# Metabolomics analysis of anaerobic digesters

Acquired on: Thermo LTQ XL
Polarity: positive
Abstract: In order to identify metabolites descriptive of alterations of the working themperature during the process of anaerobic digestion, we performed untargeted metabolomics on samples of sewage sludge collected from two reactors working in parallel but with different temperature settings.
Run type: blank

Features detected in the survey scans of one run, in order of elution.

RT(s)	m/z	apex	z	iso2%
367	325.072	3.4e4	-	-
367	326.068	2.2e4	-	-
367	131.081	9.3e3	-	-
367	81.044	9.2e3	-	-
367	285.973	7.3e3	-	-
367	459.350	6.8e3	-	-
367	452.393	6.3e3	-	-
367	555.205	6.0e3	-	-
367	262.201	5.2e3	-	-
368	328.320	1.9e4	-	-
368	553.208	1.7e4	-	-
368	406.202	1.5e4	-	-
368	391.224	1.2e4	-	-
368	158.153	7.1e3	-	-
368	356.352	6.4e3	-	-
369	140.001	2.0e4	-	-
369	114.091	1.1e4	-	-
369	593.201	8.4e3	-	-
370	609.175	1.9e4	-	-
370	286.129	6.5e3	-	-
370	479.961	5.9e3	-	-
371	181.028	2.4e4	-	-
371	286.123	1.3e4	-	-
371	64.017	8.5e3	-	-
371	269.100	7.2e3	-	-
371	212.820	6.7e3	-	-
372	398.001	2.3e4	-	-
372	399.999	1.1e4	-	-
372	81.520	7.7e3	-	-
373	96.921	3.1e4	-	-
373	194.854	2.0e4	-	-
373	80.947	8.0e3	-	-
373	194.495	5.1e3	-	-
374	130.158	4.3e4	-	-
374	114.892	1.5e4	-	-
374	310.091	6.3e3	-	-
374	206.024	6.3e3	-	-
374	199.188	5.0e3	-	-
375	165.109	2.9e4	-	-
375	166.974	1.9e4	-	-
375	182.948	1.6e4	-	-
376	120.966	2.9e4	-	-
377	382.028	1.9e4	-	-
377	178.880	1.2e4	-	-
377	89.079	5.0e3	-	-
377	124.086	2.6e4	-	-
377	105.042	1.3e4	-	-
377	100.112	6.5e3	-	-
378	165.109	3.7e4	-	-
378	123.940	9.8e3	-	-
378	146.093	7.1e3	-	-
378	215.125	5.8e3	-	-
378	228.195	5.5e3	-	-
378	479.276	5.3e3	-	-
378	164.102	5.2e3	-	-
379	60.044	2.9e5	-	-
379	104.992	9.8e4	-	-
379	112.895	6.9e4	-	-
379	120.966	3.9e4	-	-
379	139.914	9.7e3	-	-
379	288.117	9.3e3	-	-
379	153.063	6.3e3	-	-
380	96.921	4.1e4	-	-
380	309.098	7.8e3	-	-
381	59.059	1.7e4	-	-
381	98.919	9.1e3	-	-
381	286.121	8.4e3	-	-
381	384.025	7.4e3	-	-
381	81.520	6.2e3	-	-
381	239.148	6.1e3	-	-
381	164.115	5.8e3	-	-
381	166.115	5.2e3	-	-
381	570.455	5.1e3	-	-
382	98.918	1.0e4	-	-
382	60.063	9.6e3	-	-
382	81.044	6.9e3	-	-
383	302.305	3.9e4	-	-
384	64.015	3.4e5	-	-
384	114.893	1.3e4	-	-
386	164.106	1.6e4	-	-
386	303.308	8.6e3	-	-
386	67.029	5.7e3	-	-
387	165.109	4.3e4	-	-
388	105.042	1.2e4	-	-
388	222.185	5.4e3	-	-
389	326.065	1.1e4	-	-
389	89.079	5.6e3	-	-
390	79.029	7.3e3	-	-
390	479.276	8.7e3	-	-
390	206.024	5.2e3	-	-
391	60.044	3.0e5	-	-
391	74.096	1.2e5	-	-
391	165.109	5.1e4	-	-
391	242.284	3.9e4	-	-
391	414.320	3.7e4	1	-
391	458.346	3.0e4	-	-
391	482.404	2.9e4	-	-
391	438.378	2.4e4	-	-
391	526.430	2.0e4	-	-
391	502.372	2.0e4	-	-
391	195.122	1.5e4	-	-
391	512.414	1.3e4	-	-
391	378.321	1.3e4	-	-
391	105.042	1.2e4	-	-
391	375.250	1.2e4	-	-
391	217.104	1.2e4	-	-
391	570.456	9.8e3	-	-
391	496.419	9.1e3	-	-
391	186.995	8.9e3	-	-
391	300.201	8.2e3	-	-
391	408.368	8.1e3	-	-
391	344.227	8.0e3	-	-
391	104.107	7.9e3	-	-
391	452.394	7.2e3	-	-
391	112.050	5.9e3	-	-
391	69.044	5.7e3	-	-
391	173.078	4.9e3	-	-
393	373.350	7.3e3	-	-
394	325.072	9.7e3	-	-
394	275.277	6.4e3	-	-
395	131.081	7.6e3	-	-
395	354.284	5.2e3	-	-
395	193.143	5.1e3	-	-
396	164.106	2.1e4	-	-
397	81.044	7.3e3	-	-
397	463.302	6.9e3	-	-
397	165.965	5.7e3	-	-
398	326.064	5.1e3	-	-
400	286.108	8.9e3	-	-
400	325.071	8.3e3	-	-
400	164.099	5.7e3	-	-
401	79.989	3.5e5	1	-
401	199.188	6.1e3	-	-
401	172.152	5.7e3	-	-
401	60.043	5.6e3	-	-
401	260.221	5.5e3	-	-
402	118.086	9.7e4	-	-
402	112.896	1.9e4	-	-
402	419.276	1.6e4	-	-
402	164.116	1.1e4	-	-
402	199.180	9.0e3	-	-
402	81.044	8.8e3	-	-
402	164.080	8.0e3	-	-
402	164.049	7.8e3	-	-
402	82.052	7.2e3	-	-
402	153.063	6.9e3	-	-
402	114.091	1.4e4	-	-
402	204.141	5.1e3	-	-
403	89.079	6.9e3	-	-
404	164.102	1.0e4	-	-
404	217.104	7.2e3	-	-
404	82.970	6.9e3	-	-
404	231.124	6.2e3	-	-
404	206.991	5.2e3	-	-
405	102.074	7.5e3	-	-
405	388.253	6.6e3	-	-
406	146.094	9.1e3	-	-
407	60.044	3.6e5	-	-
407	406.202	2.8e5	1	3
407	411.321	1.3e4	-	-
407	213.113	5.7e3	-	-
407	67.029	5.4e3	-	-
407	269.099	5.4e3	-	-
407	570.455	5.4e3	-	-
407	131.081	5.2e3	-	-
407	215.125	4.9e3	-	-
408	79.989	2.8e5	-	-
408	101.071	2.5e5	-	-
408	81.987	1.5e4	-	-
408	105.042	9.2e3	-	-
408	124.095	8.7e3	-	-
408	163.132	5.7e3	-	-
409	88.075	1.3e5	-	-
409	153.090	1.9e4	-	-
409	459.350	6.3e3	-	-
409	424.362	6.3e3	-	-
409	344.315	5.5e3	-	-
410	155.087	5.2e3	-	-
411	164.106	3.3e4	-	-
411	290.268	2.1e4	-	-
412	111.066	4.9e4	-	-
412	325.072	1.2e4	-	-
412	83.060	9.2e3	-	-
412	261.130	7.6e3	-	-
412	95.024	7.0e3	-	-
412	164.140	5.9e3	-	-
412	61.047	5.4e3	-	-
413	146.093	9.2e3	-	-
413	193.143	7.7e3	-	-
413	609.175	6.1e3	-	-
413	166.113	6.6e3	-	-
415	204.141	7.0e3	-	-
415	146.099	6.4e3	-	-
416	243.287	4.1e4	-	-
416	66.148	7.1e3	-	-
416	386.325	5.6e3	-	-
417	60.044	2.9e5	-	-
417	56.049	6.5e3	-	-
418	79.989	3.1e5	-	-
419	242.284	3.3e5	-	-
